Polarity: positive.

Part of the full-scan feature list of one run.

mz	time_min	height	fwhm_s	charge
128.950	8.22	6.5e1	12	-
111.978	8.24	2.2e1	5	-
241.888	8.26	1.7e1	6	-
228.196	8.28	1.6e1	5	-
117.936	8.28	1.1e1	6	-
130.964	8.30	6.5e1	11	-
159.963	8.30	1.6e1	4	-
102.012	8.30	9.7e0	3	-
100.013	8.30	8.8e0	2	-
140.996	8.31	1.2e1	2	-
111.982	8.32	2.8e1	11	-
139.989	8.32	1.9e1	4	-
145.927	8.32	1.7e1	4	-
186.954	8.33	5.4e1	11	-
141.956	8.33	4.6e1	6	-
228.192	8.33	2.2e1	9	-
184.984	8.33	1.5e1	7	-
187.949	8.34	8.1e0	11	-
115.964	8.36	2.8e1	6	-
112.515	8.36	9.1e0	11	-
128.953	8.37	6.8e1	3	-
154.988	8.41	2.2e1	7	-
126.955	8.41	1.1e1	6	-
113.009	8.41	1.0e1	4	-
112.520	8.41	8.1e0	4	-
169.978	8.43	1.6e1	5	-
145.928	8.43	1.1e1	3	-
141.959	8.44	4.5e1	6	-
112.957	8.44	2.3e1	25	-
102.027	8.46	1.2e1	5	-
115.963	8.46	1.8e1	5	-
241.881	8.47	2.5e1	5	-
140.996	8.47	1.4e1	4	-
111.984	8.48	1.9e1	4	-
112.015	8.49	5.0e1	20	-
171.991	8.50	1.9e1	5	-
157.080	8.51	1.3e1	5	-
143.962	8.52	1.0e1	4	-
169.974	8.52	2.5e1	20	-
157.999	8.52	1.9e1	5	-
100.009	8.53	8.1e0	4	-
112.513	8.54	1.3e1	3	-
186.953	8.55	5.9e1	9	-
115.967	8.56	2.6e1	5	-
137.968	8.56	8.4e0	5	-
184.978	8.58	1.7e1	3	-
126.962	8.58	1.0e1	5	-
141.956	8.59	4.1e1	7	-
112.950	8.61	1.6e1	5	-
117.936	8.63	1.2e1	6	-
128.952	8.63	6.4e1	7	1
144.978	8.63	8.3e0	5	-
110.017	8.64	2.9e1	38	-
265.108	8.64	2.0e1	4	-
115.964	8.65	2.1e1	9	-
182.983	8.65	1.3e1	6	-
184.986	8.66	1.5e1	4	-
303.879	8.69	1.2e1	3	-
128.949	8.70	6.0e1	4	-
159.958	8.70	1.5e1	7	-
124.959	8.70	8.1e0	4	-
111.981	8.71	2.8e1	19	-
112.514	8.71	8.1e0	5	-
147.969	8.71	8.1e0	4	-
156.984	8.72	9.1e0	4	-
111.517	8.73	1.5e1	11	-
143.957	8.74	1.6e1	4	-
139.988	8.74	1.9e1	13	-
186.956	8.77	6.1e1	21	-
145.924	8.77	1.7e1	7	-
110.017	8.78	3.5e1	7	-
171.990	8.78	1.7e1	6	-
182.982	8.78	9.3e0	3	-
236.936	8.78	9.1e0	4	-
143.953	8.79	1.4e1	4	-
117.957	8.79	1.1e1	4	-
112.956	8.82	1.8e1	10	-
126.950	8.82	1.3e1	5	-
303.882	8.83	1.4e1	5	-
157.084	8.84	1.3e1	6	-
149.947	8.85	8.1e0	7	-
112.515	8.85	1.2e1	4	-
111.520	8.87	1.2e1	4	-
303.890	8.89	1.2e1	3	-
110.017	8.90	3.3e1	3	-
113.014	8.90	9.1e0	4	-
111.984	8.92	2.9e1	6	-
111.519	8.92	1.8e1	4	-
154.991	8.92	1.6e1	5	-
141.957	8.94	5.6e1	15	-
156.964	8.95	1.5e1	7	-
241.883	8.96	2.2e1	3	-
137.964	8.96	9.1e0	6	-
101.071	8.96	8.1e0	7	-
147.968	8.96	9.1e0	4	-
126.957	8.97	8.1e0	3	-
145.926	8.98	1.7e1	10	-
111.516	8.98	1.5e1	4	-
172.966	8.98	8.4e0	3	-
157.077	8.99	1.3e1	7	-
143.961	9.00	1.8e1	5	-
117.934	9.01	1.1e1	8	-
156.986	9.01	9.0e0	4	-
112.955	9.02	2.0e1	5	-
111.981	9.03	2.4e1	5	-
258.888	9.03	1.3e1	5	-
149.949	9.03	1.0e1	6	-
165.980	9.03	8.6e0	4	-
149.025	9.03	8.1e0	5	-
487.094	9.05	2.4e1	3	-
791.368	9.05	2.3e1	4	-
267.124	9.06	5.3e1	6	-
100.509	9.06	2.3e1	4	-
281.101	9.06	2.2e1	5	-
112.960	9.06	1.7e1	9	-
795.321	9.07	6.3e1	6	-
121.062	9.07	6.1e1	5	-
389.190	9.07	3.9e1	4	-
486.093	9.07	3.4e1	10	-
267.120	9.08	5.3e1	6	-
156.961	9.08	1.3e1	4	-
234.997	9.08	8.1e0	5	-
169.973	9.09	2.0e1	9	-
489.111	9.09	1.6e1	3	-
474.256	9.09	1.5e1	4	-
186.957	9.11	5.2e1	4	-
158.002	9.11	1.8e1	7	-
115.963	9.12	2.4e1	25	-
114.973	9.12	1.4e1	6	-
143.952	9.12	1.6e1	4	-
147.062	9.12	8.1e0	4	-
128.950	9.16	5.6e1	20	-
419.220	9.17	5.0e1	9	-
389.179	9.18	1.9e1	4	-
790.364	9.19	8.1e0	5	-
156.970	9.21	1.8e1	5	-
117.953	9.21	9.8e0	3	-
110.017	9.22	2.8e1	7	-
241.880	9.22	1.8e1	5	-
171.992	9.22	1.7e1	4	-
111.517	9.22	1.3e1	9	-
149.953	9.23	1.0e1	4	-
100.008	9.23	8.1e0	3	-
169.979	9.24	1.9e1	6	-
141.959	9.25	4.4e1	6	-
433.235	9.26	4.5e1	4	-
410.159	9.26	4.4e1	4	1
111.515	9.26	1.5e1	6	-
281.111	9.26	1.1e1	3	-
112.955	9.28	1.8e1	10	-
114.968	9.28	1.2e1	7	-
186.955	9.28	6.4e1	17	-
158.000	9.29	1.4e1	3	-
117.956	9.29	1.2e1	6	-
111.981	9.30	2.8e1	16	-
100.011	9.30	1.3e1	4	-
145.958	9.32	8.6e0	3	-
169.974	9.34	2.2e1	14	-
182.961	9.34	1.3e1	4	-
241.881	9.36	1.9e1	5	-
140.992	9.38	1.5e1	10	-
156.960	9.39	1.1e1	5	-
149.952	9.39	9.8e0	7	-
223.988	9.40	9.1e0	6	-
100.010	9.40	8.8e0	8	-
145.929	9.41	1.2e1	6	-
141.956	9.43	4.4e1	7	-
112.955	9.43	2.0e1	6	-
159.961	9.43	1.5e1	4	-
114.971	9.44	1.1e1	6	-
114.968	9.45	1.2e1	6	-
157.083	9.45	1.1e1	4	-
145.954	9.47	9.7e0	5	-
143.957	9.48	1.8e1	8	-
111.517	9.49	2.0e1	19	-
171.995	9.49	1.2e1	3	-
127.968	9.51	9.1e0	5	-
157.080	9.53	1.6e1	7	-
169.973	9.55	1.9e1	12	-
186.957	9.56	5.4e1	7	-
111.981	9.56	2.5e1	10	-
114.970	9.56	1.3e1	4	-
139.987	9.58	2.8e1	8	-
243.883	9.59	1.0e1	4	-
112.519	9.59	1.0e1	6	-
113.963	9.61	6.0e1	27	-
141.960	9.61	4.8e1	6	-
140.993	9.61	1.4e1	5	-
113.014	9.63	1.6e1	6	-
241.882	9.64	2.2e1	13	-
147.966	9.64	9.1e0	5	-
157.999	9.66	1.6e1	6	-
130.964	9.67	4.9e1	7	-
139.985	9.67	2.8e1	10	-
100.011	9.67	9.1e0	5	-
169.976	9.68	1.7e1	4	-
114.970	9.69	1.2e1	4	-
117.932	9.70	9.1e0	5	-
143.960	9.72	2.5e1	13	-
140.998	9.72	1.6e1	3	-
113.010	9.73	1.2e1	9	-
186.954	9.77	6.6e1	7	-
111.981	9.77	2.2e1	8	-
241.882	9.77	2.0e1	3	-
159.964	9.78	1.5e1	5	-
171.991	9.78	1.4e1	4	-
112.514	9.78	1.4e1	6	-
130.965	9.78	5.3e1	25	-
111.517	9.78	1.7e1	6	-
186.957	9.79	6.0e1	44	-
165.988	9.80	1.1e1	6	-
141.957	9.81	4.8e1	17	-
153.976	9.81	1.2e1	6	-
114.968	9.82	1.1e1	6	-
183.074	9.83	1.7e1	5	-
176.968	9.84	8.1e0	4	-
140.990	9.85	1.7e1	4	-
138.974	9.86	1.0e1	3	-
100.008	9.88	1.3e1	6	-
141.956	9.89	4.7e1	5	-
169.975	9.89	1.9e1	4	-
112.511	9.91	1.4e1	3	-
143.067	9.91	9.1e0	7	-
176.975	9.92	1.0e1	5	-
258.883	9.93	1.7e1	5	-
243.881	9.93	1.2e1	2	-
111.516	9.94	2.6e1	3	-
303.884	9.94	1.0e1	4	-
111.981	9.94	2.8e1	17	-
139.984	9.95	3.1e1	14	-
169.982	9.95	1.4e1	4	-
141.962	9.96	5.6e1	3	-
143.960	9.96	2.2e1	7	-
141.957	9.97	5.3e1	4	-
113.013	9.98	1.6e1	19	-
156.972	9.99	1.4e1	3	-
165.982	9.99	1.3e1	9	-
142.971	9.99	1.0e1	5	-
159.959	10.00	1.3e1	4	-
415.203	10.00	2.7e1	6	-
157.081	10.00	1.5e1	7	-
446.242	10.02	2.4e1	2	-
112.516	10.02	1.2e1	6	-
100.506	10.03	3.1e1	44	-
140.946	10.03	1.1e1	4	-
258.887	10.05	1.6e1	5	-
100.009	10.05	1.0e1	7	-
186.951	10.05	5.2e1	7	-
415.212	10.05	2.1e1	6	-
115.961	10.07	2.4e1	20	-
446.244	10.07	1.9e1	4	-
158.001	10.07	1.3e1	7	-
114.971	10.08	1.0e1	5	-
143.071	10.08	8.1e0	5	-
303.881	10.10	1.0e1	4	-
169.971	10.11	1.7e1	5	-
460.264	10.11	1.1e1	4	-
171.989	10.11	1.0e1	7	-
126.956	10.13	1.0e1	7	-
128.950	10.16	5.2e1	18	-
184.975	10.16	1.7e1	5	-
143.960	10.16	2.7e1	10	-
111.519	10.16	2.5e1	16	-
130.005	10.17	9.1e0	6	-
337.228	10.19	3.3e1	8	-
140.993	10.19	1.3e1	5	-
113.963	10.20	6.3e1	85	-
145.930	10.20	1.4e1	3	-
199.989	10.20	8.1e0	7	-
112.957	10.21	1.8e1	3	-
184.982	10.22	2.3e1	7	-
169.973	10.22	1.5e1	8	-
115.964	10.22	2.5e1	15	-
677.362	10.22	1.3e1	5	-
101.510	10.22	8.1e0	4	-
731.270	10.23	3.3e1	3	-
659.346	10.23	2.9e1	5	-
354.272	10.23	2.7e1	5	-
497.297	10.24	4.3e1	5	-
368.639	10.24	8.1e0	5	-
159.964	10.26	1.3e1	2	-
154.967	10.26	1.0e1	4	-
367.142	10.27	2.2e1	4	-
695.404	10.27	2.0e1	6	-
153.981	10.28	1.3e1	6	-
127.968	10.29	9.1e0	3	-
112.517	10.30	1.6e1	5	-
102.016	10.30	9.1e0	6	-
130.965	10.31	4.4e1	43	-
112.955	10.31	1.7e1	5	-
111.983	10.31	1.7e1	3	-
114.971	10.31	1.0e1	5	-
142.955	10.31	9.1e0	4	-
117.960	10.31	9.1e0	10	-
141.957	10.32	4.9e1	18	-
111.515	10.32	2.4e1	11	-
115.965	10.33	3.2e1	7	-
100.507	10.33	3.2e1	24	-
241.877	10.33	1.9e1	8	-
113.012	10.34	1.3e1	6	-
157.084	10.36	1.5e1	3	-
184.984	10.37	2.4e1	4	-
140.989	10.38	1.3e1	3	-
145.959	10.39	8.1e0	4	-
101.067	10.40	1.3e1	4	-
367.135	10.41	1.5e1	6	-
492.256	10.41	1.3e1	6	-
165.983	10.42	1.0e1	3	-
186.953	10.43	4.0e1	4	-
147.966	10.43	9.1e0	4	-
519.318	10.45	5.4e1	8	-
171.993	10.45	1.4e1	2	-
156.984	10.46	1.0e1	4	-
159.965	10.47	1.1e1	5	-
112.513	10.48	1.6e1	4	-
367.641	10.48	8.1e0	5	-
145.932	10.49	1.3e1	7	-
354.272	10.49	2.3e1	7	-
258.889	10.49	9.1e0	5	-
694.387	10.50	4.9e1	6	1
141.959	10.51	5.0e1	14	-
730.280	10.51	3.8e1	6	-
367.144	10.51	2.2e1	7	-
595.289	10.52	1.0e1	4	-
184.983	10.54	2.7e1	11	-
731.269	10.54	1.4e1	2	-
112.515	10.55	2.0e1	18	-
213.889	10.55	1.1e1	4	-
101.068	10.57	1.2e1	5	-
143.953	10.58	2.7e1	5	-
100.011	10.58	9.8e0	5	-
140.994	10.60	1.8e1	11	-
156.967	10.61	1.3e1	5	-
477.276	10.62	2.4e1	3	-
111.980	10.62	1.5e1	5	-
101.070	10.63	1.2e1	6	-
731.251	10.63	1.1e1	5	-
114.971	10.63	9.3e0	4	-
139.987	10.65	4.1e1	24	-
111.973	10.68	1.3e1	5	-
110.519	10.68	9.1e0	4	-
519.316	10.70	5.7e1	3	-
261.230	10.70	1.0e1	5	-
699.354	10.71	2.3e1	5	-
182.975	10.71	2.3e1	4	-
476.271	10.71	3.0e1	6	-
115.963	10.71	2.5e1	12	-
111.981	10.71	2.1e1	3	-
102.024	10.71	9.1e0	7	-
149.948	10.72	8.1e0	4	-
476.279	10.78	2.3e1	4	-
159.961	10.78	1.2e1	6	-
730.275	10.79	8.1e0	3	-
241.884	10.82	2.1e1	4	-
186.958	10.83	5.5e1	16	-
101.071	10.84	1.2e1	5	-
114.011	10.84	9.1e0	3	-
182.972	10.87	2.0e1	7	-
100.009	10.89	1.2e1	13	-
165.989	10.89	1.1e1	5	-
115.964	10.90	2.5e1	11	-
113.009	10.90	1.1e1	5	-
138.973	10.90	9.1e0	4	-
159.963	10.91	1.2e1	3	-
125.966	10.91	1.1e1	4	-
117.962	10.91	1.0e1	4	-
303.860	10.91	8.1e0	4	-
157.082	10.92	2.0e1	9	-
112.954	10.92	1.8e1	5	-
113.016	10.92	1.5e1	4	-
110.015	10.93	3.2e1	17	-
154.990	10.93	1.9e1	3	-
139.987	10.93	3.1e1	6	-
277.215	10.94	4.3e1	2	-
128.951	10.94	4.0e1	19	-
101.069	10.94	9.1e0	4	-
111.517	10.97	2.4e1	39	-
141.960	10.98	4.8e1	3	-
143.960	10.98	2.7e1	5	-
115.959	10.98	1.8e1	5	-
111.974	10.98	1.8e1	3	-
112.511	10.98	1.7e1	7	-
110.017	10.99	3.3e1	12	-
223.987	11.00	1.0e1	3	-
115.963	11.03	2.7e1	32	-
169.979	11.03	1.6e1	5	-
505.247	11.04	3.5e1	6	-
487.230	11.04	2.8e1	4	1
487.242	11.04	2.2e1	9	-
153.982	11.04	8.3e0	5	-
528.227	11.06	1.1e1	7	-
165.988	11.06	9.6e0	4	-
527.230	11.08	4.3e1	14	-
100.012	11.08	1.2e1	4	-
143.958	11.10	2.5e1	8	-
111.519	11.11	2.8e1	13	-
479.289	11.12	4.1e1	8	-
130.965	11.12	2.9e1	37	-
140.998	11.13	1.8e1	5	-
140.953	11.13	9.9e0	4	-
